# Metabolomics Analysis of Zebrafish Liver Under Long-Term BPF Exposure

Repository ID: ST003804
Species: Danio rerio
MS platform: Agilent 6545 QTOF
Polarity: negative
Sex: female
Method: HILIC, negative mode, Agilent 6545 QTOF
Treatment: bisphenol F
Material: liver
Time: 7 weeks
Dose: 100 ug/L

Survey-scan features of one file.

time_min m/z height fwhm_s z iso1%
1.28 580.3 1.7e4 4 1 20
1.28 540.3 1.0e4 4 1 21
1.28 452.3 7.1e3 4 1 22
1.28 103.0 5.1e3 5 - -
1.28 602.3 4.9e3 5 - -
1.28 409.2 4.2e3 4 - -
1.28 566.3 3.2e3 5 - -
1.28 570.3 1.7e3 4 1 29
1.28 435.2 1.6e3 5 - -
1.28 547.3 1.1e3 5 - -
1.28 564.3 1.1e3 4 - -
1.28 213.1 8.7e2 3 - -
1.29 91.0 1.5e4 44 1 5
1.29 514.3 6.6e3 4 1 28
1.29 134.0 1.7e3 4 - -
1.29 228.0 1.4e3 4 - -
1.29 101.0 1.2e3 4 - -
1.29 75.0 7.6e2 43 - -
1.29 87.0 5.0e2 28 - -
1.31 123.9 7.2e2 23 - -
1.31 97.0 4.4e2 17 - -
1.33 125.9 5.7e2 22 - -
1.33 140.1 5.0e2 10 - -
1.33 173.0 4.2e2 9 - -
1.34 169.1 1.2e3 11 - -
1.34 214.0 6.6e2 9 - -
1.34 89.0 6.0e2 7 - -
1.34 215.1 6.0e2 9 - -
1.34 184.1 4.6e2 10 - -
1.38 173.0 2.0e3 15 - -
1.38 84.0 1.7e3 18 - -
1.38 208.9 4.9e2 16 - -
1.39 705.3 1.4e3 11 1 42
1.44 154.9 4.5e2 12 - -
1.48 560.9 5.1e2 22 - -
1.49 194.9 1.5e3 29 - -
1.49 339.9 1.4e3 55 - -
1.54 92.0 4.6e2 9 - -
1.66 136.0 7.3e2 13 - -
1.67 337.9 3.8e3 146 - -
